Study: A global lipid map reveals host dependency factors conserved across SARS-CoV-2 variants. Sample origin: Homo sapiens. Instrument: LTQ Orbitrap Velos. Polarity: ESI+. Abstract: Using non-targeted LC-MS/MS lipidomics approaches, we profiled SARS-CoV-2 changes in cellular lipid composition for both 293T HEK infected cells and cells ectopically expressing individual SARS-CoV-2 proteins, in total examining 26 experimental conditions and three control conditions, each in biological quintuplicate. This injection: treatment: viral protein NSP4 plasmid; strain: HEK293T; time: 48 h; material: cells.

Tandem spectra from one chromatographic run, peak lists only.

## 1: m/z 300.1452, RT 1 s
99.037[4]
139.075[35]
158.163[15]
183.122[4]
189.123[6]
215.013[9]
241.989[4]
282.342[93]
283.272[100]

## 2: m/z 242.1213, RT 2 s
124.151[19]
154.153[17]
180.993[34]
182.206[31]
214.259[14]
224.213[100]
225.224[73]

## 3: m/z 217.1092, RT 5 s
111.108[9]
127.107[13]
130.095[3]
147.093[8]
155.141[77]
157.089[7]
158.044[10]
161.101[4]
173.162[100]
176.182[4]
199.167[38]

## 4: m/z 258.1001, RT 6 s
133.078[1]
150.107[1]
209.139[1]
246.944[2]
252.003[1]
258.097[100]

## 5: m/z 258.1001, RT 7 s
104.934[10]
172.917[10]
205.102[27]
214.128[33]
241.155[100]

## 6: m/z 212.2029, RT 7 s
135.993[89]
138.152[100]
140.149[93]
141.167[90]
166.153[27]
180.207[9]

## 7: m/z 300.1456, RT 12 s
97.101[7]
99.122[9]
151.194[10]
197.244[7]
216.000[12]
228.226[7]
242.088[8]
258.057[3]
268.249[10]
273.243[13]
282.274[44]
283.196[100]

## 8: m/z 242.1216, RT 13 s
81.067[2]
86.043[22]
146.132[3]
182.199[8]
183.235[22]
196.236[24]
200.174[19]
201.236[16]
206.123[6]
207.788[20]
224.251[100]
225.193[94]

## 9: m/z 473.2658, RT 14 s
123.079[47]
341.328[100]
383.169[43]
389.083[68]
393.020[35]
399.332[55]
404.942[35]
413.208[60]
429.086[81]
431.293[32]
437.189[56]
438.419[51]
455.446[67]
456.411[46]

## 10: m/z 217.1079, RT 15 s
95.030[4]
97.125[5]
111.111[26]
147.000[4]
155.075[49]
156.977[2]
159.174[8]
173.171[100]
199.091[72]

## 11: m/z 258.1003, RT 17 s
100.116[1]
140.995[2]
141.974[2]
146.050[2]
162.177[1]
202.924[2]
248.215[1]
252.768[1]
258.097[100]

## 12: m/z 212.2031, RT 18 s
100.098[25]
122.095[62]
136.111[64]
138.129[85]
153.186[36]
155.953[12]
178.969[100]
180.137[84]
194.195[29]
